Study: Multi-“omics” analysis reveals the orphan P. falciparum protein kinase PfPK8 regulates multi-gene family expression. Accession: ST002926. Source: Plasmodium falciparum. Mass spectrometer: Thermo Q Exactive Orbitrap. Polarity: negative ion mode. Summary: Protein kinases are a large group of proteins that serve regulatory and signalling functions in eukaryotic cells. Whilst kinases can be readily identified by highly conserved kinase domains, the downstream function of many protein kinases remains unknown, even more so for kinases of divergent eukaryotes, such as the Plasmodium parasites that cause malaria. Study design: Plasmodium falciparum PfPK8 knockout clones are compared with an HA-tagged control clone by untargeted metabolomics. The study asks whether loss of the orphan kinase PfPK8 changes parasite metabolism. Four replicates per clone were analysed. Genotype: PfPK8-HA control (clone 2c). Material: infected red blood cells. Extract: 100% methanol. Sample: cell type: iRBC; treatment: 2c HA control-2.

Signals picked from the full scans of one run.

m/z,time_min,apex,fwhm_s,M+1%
214.145,4.74,1.4e5,7,-
391.285,4.74,1.3e5,9,-
99.045,4.74,1.3e5,12,-
394.270,4.74,1.1e5,11,-
485.263,4.74,6.7e4,6,-
135.092,4.76,4.2e5,6,-
526.317,4.76,2.4e5,9,-
135.594,4.76,7.0e4,5,-
134.061,4.76,6.8e4,6,-
221.155,4.76,6.4e4,8,-
112.977,4.77,3.2e5,6,-
178.051,4.77,2.8e5,8,-
255.204,4.77,2.3e5,4,-
154.087,4.77,1.6e5,7,-
542.346,4.77,1.4e5,8,-
112.997,4.77,1.4e5,12,-
145.087,4.77,1.3e5,6,-
336.654,4.77,1.1e5,5,-
524.359,4.77,1.1e5,5,-
241.108,4.77,1.1e5,7,-
155.108,4.77,9.4e4,6,-
243.171,4.77,8.4e4,7,-
315.181,4.77,6.3e4,6,-
141.092,4.77,6.3e4,20,-
411.274,4.79,3.3e5,4,54
299.186,4.79,2.0e5,5,-
189.113,4.79,1.7e5,6,-
203.093,4.79,1.6e5,6,-
187.134,4.79,1.6e5,5,-
763.365,4.79,1.6e5,4,-
380.175,4.79,1.6e5,4,-
193.051,4.79,1.5e5,6,-
313.202,4.79,1.4e5,9,-
217.108,4.79,1.4e5,6,-
343.662,4.79,1.3e5,3,-
240.088,4.79,1.3e5,5,-
467.324,4.79,1.3e5,8,-
331.188,4.79,1.3e5,5,-
149.090,4.79,1.3e5,4,-
254.103,4.79,1.2e5,5,-
648.336,4.79,1.2e5,6,-
231.124,4.79,1.2e5,6,-
97.066,4.79,1.1e5,6,-
271.167,4.79,1.1e5,18,-
512.300,4.79,1.1e5,6,-
344.035,4.79,1.0e5,6,-
175.098,4.79,1.0e5,4,-
590.295,4.79,9.6e4,5,-
169.087,4.79,9.0e4,6,-
674.315,4.79,8.6e4,6,-
259.119,4.79,8.3e4,9,-
199.061,4.79,7.8e4,6,-
87.009,4.79,7.8e4,9,-
758.574,4.79,7.4e4,18,-
597.387,4.80,4.6e5,5,30
201.077,4.80,4.6e5,6,-
199.098,4.80,3.7e5,6,-
241.156,4.80,3.6e5,10,-
431.251,4.80,3.6e5,6,-
381.178,4.80,3.4e5,5,37
128.084,4.80,3.3e5,5,-
229.156,4.80,3.3e5,6,-
187.061,4.80,3.3e5,6,-
254.698,4.80,3.2e5,5,29
483.318,4.80,3.1e5,6,-
407.280,4.80,3.1e5,6,37
242.139,4.80,3.0e5,6,-
121.076,4.80,3.0e5,4,-
408.226,4.80,2.9e5,6,-
356.219,4.80,2.9e5,6,-
272.161,4.80,2.8e5,6,-
413.241,4.80,2.8e5,6,-
688.332,4.80,2.7e5,5,-
438.236,4.80,2.6e5,6,-
599.305,4.80,2.6e5,4,-
357.648,4.80,2.5e5,5,-
525.236,4.80,2.5e5,5,38
596.404,4.80,2.4e5,6,-
394.210,4.80,2.4e5,5,-
536.236,4.80,2.2e5,6,-
424.221,4.80,2.1e5,5,-
257.139,4.80,2.1e5,6,-
114.069,4.80,2.0e5,5,-
366.214,4.80,2.0e5,6,-
665.327,4.80,1.9e5,6,63
238.072,4.80,1.9e5,6,-
306.077,4.80,1.7e5,6,-
423.225,4.80,1.7e5,5,-
285.171,4.80,1.7e5,5,-
127.077,4.80,1.6e5,6,-
484.301,4.80,1.5e5,4,-
286.177,4.80,1.5e5,5,-
171.066,4.80,1.5e5,6,-
311.131,4.80,1.4e5,5,-
470.226,4.80,1.4e5,5,-
169.051,4.80,1.2e5,6,-
245.103,4.80,1.0e5,5,-
141.056,4.80,9.3e4,6,-
723.503,4.80,9.3e4,5,-
330.203,4.80,9.2e4,4,-
273.134,4.80,8.9e4,8,-
410.696,4.80,8.5e4,4,-
180.067,4.80,8.4e4,6,-
211.145,4.80,8.3e4,7,-
355.224,4.80,8.3e4,6,-
227.092,4.80,7.7e4,7,-
445.700,4.82,4.4e5,6,53
143.071,4.82,4.4e5,7,-
145.051,4.82,3.3e5,7,-
241.144,4.82,3.1e5,6,38
440.251,4.82,2.4e5,6,-
190.054,4.82,2.2e5,19,-
271.155,4.82,2.1e5,5,-
264.117,4.82,2.0e5,4,-
157.051,4.82,1.9e5,6,-
228.124,4.82,1.8e5,6,-
152.072,4.82,1.7e5,7,-
1096.477,4.82,1.7e5,6,-
716.304,4.82,1.4e5,5,-
113.024,4.82,1.4e5,9,-
230.139,4.82,1.3e5,7,-
213.077,4.82,1.3e5,5,-
577.771,4.82,1.2e5,6,-
575.293,4.82,1.2e5,5,-
107.061,4.82,1.2e5,6,-
189.077,4.82,1.1e5,6,-
243.087,4.82,1.1e5,5,-
459.247,4.82,1.0e5,4,-
893.410,4.82,9.3e4,6,-
369.189,4.82,8.8e4,3,-
351.822,4.82,8.3e4,6,-
215.139,4.82,7.8e4,5,-
530.235,4.82,5.6e4,9,-
369.251,4.83,3.9e5,10,13
715.470,4.83,2.5e5,6,-
170.082,4.83,1.1e5,10,-
143.035,4.83,1.1e5,22,-
386.230,4.83,1.0e5,6,-
155.035,4.83,9.2e4,6,-
354.052,4.83,8.5e4,7,-
470.285,4.83,8.4e4,5,-
660.279,4.83,7.6e4,5,-
208.062,4.83,7.0e4,4,-
112.994,4.85,2.0e5,7,-
165.019,4.85,1.6e5,84,-
697.482,4.85,5.8e4,10,-
91.289,4.87,1.1e5,94,-
785.517,4.87,6.4e4,4,-
258.155,4.88,9.9e4,10,-
803.563,4.88,7.1e4,5,-
377.135,4.88,6.6e4,6,-
158.082,4.88,6.2e4,28,-
173.046,4.91,1.0e5,29,-
98.967,4.91,6.1e4,14,-
813.547,4.91,5.4e4,11,-
160.949,4.91,4.9e4,6,-
359.125,4.93,8.0e4,12,-
830.591,4.93,7.9e4,24,-
283.207,4.93,6.0e4,4,-
405.227,4.93,6.0e4,11,-
644.599,4.93,6.0e4,5,-
101.024,4.93,5.9e4,12,-
155.071,4.93,5.7e4,4,-
142.051,4.93,5.4e4,8,-
166.054,4.94,3.2e5,180,-
777.557,4.94,9.0e4,33,-
674.484,4.94,7.4e4,4,-
875.684,4.94,5.7e4,13,-
719.536,4.94,5.2e4,9,-
94.068,4.94,5.1e4,27,-
112.977,4.96,2.0e5,31,-
87.045,4.96,1.6e5,25,-
201.124,4.96,1.5e5,19,-
227.140,4.96,1.2e5,21,-
283.290,4.96,9.7e4,5,-
166.040,4.96,6.9e4,26,-
698.481,4.96,5.5e4,9,-
639.518,4.96,5.1e4,5,-
130.059,4.96,5.0e4,6,-
164.035,4.97,2.8e5,91,-
713.496,4.97,2.5e5,139,-
169.098,4.97,2.2e5,68,-
205.606,4.97,5.8e4,9,-
147.030,4.99,6.6e4,20,-
309.129,4.99,6.1e4,9,-
181.072,4.99,5.7e4,36,-
231.135,5.00,5.4e4,9,-
283.307,5.00,5.0e4,8,-
412.220,5.02,1.6e5,18,-
648.629,5.04,5.5e4,14,-
838.557,5.07,4.9e4,9,-
112.996,5.08,1.3e5,12,-
872.599,5.08,8.1e4,51,-
800.547,5.08,4.9e4,10,-
96.970,5.10,1.5e5,199,-
283.290,5.10,7.1e4,8,-
860.536,5.10,4.7e4,14,-
308.125,5.11,2.7e5,21,-
255.255,5.13,9.7e4,8,-
781.545,5.16,5.0e4,21,-
886.554,5.16,4.7e4,17,-
144.067,5.18,1.8e5,115,-
417.199,5.18,1.4e5,47,-
267.146,5.18,1.3e5,15,-
911.566,5.18,5.2e4,35,-
112.974,5.21,1.1e5,4,-
357.089,5.22,6.8e4,13,-
727.519,5.22,5.3e4,8,-
243.135,5.25,1.2e5,31,-
832.602,5.25,1.0e5,18,44
666.540,5.25,6.6e4,65,-
752.519,5.25,4.8e4,7,-
255.243,5.27,1.0e5,9,-
828.576,5.27,5.4e4,5,-
149.010,5.30,7.0e4,42,-
103.015,5.33,6.5e4,24,-
392.761,5.33,5.4e4,7,-
283.223,5.33,5.1e4,10,-
131.035,5.35,8.3e4,41,-
112.994,5.38,2.0e5,26,-
99.009,5.40,8.2e4,48,-
758.572,5.41,6.3e4,26,-
834.526,5.41,5.7e4,54,-
983.733,5.44,4.8e4,12,-
341.183,5.46,1.9e5,43,23
851.616,5.46,6.1e4,28,-
112.977,5.52,1.9e5,23,-
255.204,5.52,1.2e5,35,-
193.123,5.52,6.4e4,12,-
779.567,5.55,4.9e4,19,-
187.109,5.57,1.4e5,45,-
90.953,5.57,5.2e4,7,-
138.056,5.58,1.7e5,24,-
446.086,5.58,5.0e4,41,-
700.493,5.60,7.9e4,14,-
123.902,5.62,2.3e5,123,-
832.575,5.62,8.5e4,21,-
413.198,5.62,5.3e4,32,-
746.510,5.62,4.7e4,9,-
217.119,5.63,2.7e5,39,-
315.076,5.63,5.5e4,38,-
820.408,5.63,4.7e4,34,-
90.953,5.69,5.1e4,9,-
112.996,5.71,1.1e5,40,-
985.748,5.71,1.0e5,116,-
404.761,5.71,4.7e4,15,-
218.103,5.74,6.5e4,24,-
258.135,5.76,9.8e4,51,-
751.548,5.77,8.1e4,89,-
437.168,5.77,5.1e4,15,-
100.986,5.82,1.2e5,171,-
341.147,5.82,6.6e4,26,-
830.590,5.82,5.7e4,9,-
213.124,5.85,7.6e4,42,-
613.389,5.88,7.2e4,33,-
255.243,5.93,7.5e4,18,-
94.292,5.93,6.5e4,130,-
728.525,5.94,5.3e4,7,-
255.255,6.01,7.0e4,34,-
119.050,6.06,5.5e4,23,-
1012.767,6.07,6.8e4,80,-
832.579,6.07,5.8e4,8,-
255.198,6.07,5.0e4,10,-
112.977,6.09,2.0e5,10,-
88.040,6.09,5.7e4,100,-
769.558,6.18,7.3e4,79,48
136.040,6.20,7.4e4,63,-
193.072,6.20,5.5e4,69,-
741.527,6.23,3.4e5,136,-
244.130,6.23,4.8e4,20,-
809.576,6.24,5.4e4,22,-
112.992,6.26,1.3e5,8,-
700.501,6.26,7.2e4,59,-
193.123,6.26,5.7e4,33,-
832.603,6.29,4.8e4,11,-
112.996,6.31,1.1e5,5,-
835.594,6.34,8.1e4,44,-
1014.783,6.34,5.8e4,67,-
105.936,6.35,4.7e4,84,-
112.993,6.39,1.9e5,8,-
332.146,6.45,8.9e4,43,-
835.607,6.47,9.8e4,14,51
832.576,6.48,4.7e4,17,-
112.977,6.50,1.8e5,5,-
131.091,6.50,9.8e4,177,-
112.995,6.51,1.3e5,16,-
112.972,6.51,4.9e4,6,-
731.543,6.55,1.1e5,132,-
312.266,6.55,1.0e5,30,-
986.752,6.55,6.6e4,74,39
896.603,6.58,4.7e4,8,-
1039.794,6.64,5.7e4,54,-
149.082,6.67,5.0e4,66,-
728.525,6.72,5.7e4,8,-
112.994,6.75,2.0e5,8,-
112.975,6.75,9.5e4,8,-
255.197,6.75,4.8e4,8,-
834.524,6.80,6.0e4,48,-
112.977,6.82,1.9e5,8,-
255.205,6.82,5.2e4,10,-
719.536,6.85,7.0e4,69,-
130.051,6.86,5.8e4,90,-
87.618,6.89,5.6e4,14,-
911.565,6.91,4.7e4,20,-
112.978,6.94,1.8e5,17,-
112.996,6.94,1.5e5,11,-
108.996,6.94,4.7e4,19,-
700.499,6.97,5.4e4,25,-
1013.777,6.99,9.0e4,106,-
791.537,7.01,5.4e4,4,-
834.519,7.04,7.8e4,28,-
838.555,7.04,6.0e4,35,-
129.019,7.05,6.6e4,66,-
150.998,7.07,5.0e4,7,-
809.516,7.07,4.8e4,33,-
404.761,7.08,5.2e4,30,-
859.534,7.10,1.1e5,44,-
112.971,7.13,5.0e4,12,-
91.022,7.15,1.5e5,25,-
392.761,7.15,8.3e4,44,-
808.507,7.15,7.4e4,28,-
394.270,7.18,9.3e4,41,-
860.537,7.18,5.1e4,25,-
95.954,7.18,4.7e4,78,-
255.261,7.20,7.1e4,7,-
691.511,7.20,4.8e4,68,-
784.514,7.23,2.0e5,56,41
393.769,7.23,1.9e5,79,-
837.542,7.23,8.6e4,75,-
782.497,7.23,5.9e4,18,38
833.517,7.23,5.6e4,22,-
87.618,7.23,5.5e4,36,-
813.547,7.23,4.9e4,38,-
690.507,7.24,1.2e5,91,-
112.998,7.24,6.0e4,11,-
760.514,7.26,2.3e5,60,-
112.976,7.26,1.5e5,7,-
758.498,7.26,5.5e4,32,43
227.177,7.26,5.0e4,9,-
145.051,7.28,7.3e4,16,-
177.092,7.31,3.1e5,382,-
112.979,7.31,1.7e5,4,-
761.517,7.31,1.1e5,53,-
528.268,7.31,5.4e4,14,-
112.994,7.32,1.7e5,8,-
116.960,7.32,7.1e4,118,-
103.999,7.32,6.3e4,74,-
116.928,7.32,4.9e4,43,-
93.001,7.36,5.7e4,19,-
674.484,7.37,5.8e4,45,-
112.994,7.44,2.2e5,4,-
112.999,7.47,5.1e4,3,-
108.996,7.50,5.5e4,6,-
248.080,7.52,9.1e4,27,-
265.148,7.52,7.7e4,49,-
701.510,7.53,9.5e4,77,-
271.228,7.55,4.9e4,32,-
112.979,7.56,1.6e5,4,-
193.071,7.56,6.3e4,6,-
399.250,7.58,4.3e5,66,27
727.585,7.58,4.7e4,16,-
221.155,7.60,9.9e4,24,-
367.224,7.60,9.6e4,46,-
901.703,7.60,6.1e4,19,-
137.941,7.60,6.0e4,16,-
135.971,7.60,4.7e4,56,-
277.145,7.61,9.3e4,53,-
861.673,7.61,7.5e4,20,52
227.211,7.61,5.6e4,10,-
112.977,7.63,2.1e5,8,-
227.178,7.63,1.1e5,6,-
100.040,7.63,8.6e4,22,-
435.227,7.63,6.5e4,38,-
108.996,7.63,6.0e4,6,-
97.077,7.63,5.5e4,21,-
211.134,7.63,4.9e4,20,-
250.145,7.63,4.9e4,48,-
887.687,7.63,4.9e4,19,-
871.656,7.64,2.2e5,19,-
819.624,7.64,6.4e4,15,-
120.067,7.64,5.4e4,91,-
158.127,7.64,5.4e4,38,-
114.990,7.64,5.3e4,70,-
107.997,7.64,5.2e4,31,-
297.153,7.64,4.9e4,32,-
847.656,7.66,3.5e5,19,33
171.139,7.68,2.8e5,81,-
112.993,7.68,2.5e5,9,-
112.979,7.68,1.8e5,10,-
845.641,7.68,1.4e5,18,-
112.972,7.68,8.1e4,10,-
144.111,7.68,7.2e4,22,-
113.000,7.68,7.2e4,13,-
207.012,7.68,6.1e4,17,-
462.246,7.68,6.0e4,38,-
241.181,7.68,5.3e4,15,-
115.004,7.68,5.1e4,19,-
199.134,7.68,5.0e4,10,-
227.225,7.69,1.2e5,11,-
200.174,7.69,7.6e4,67,-
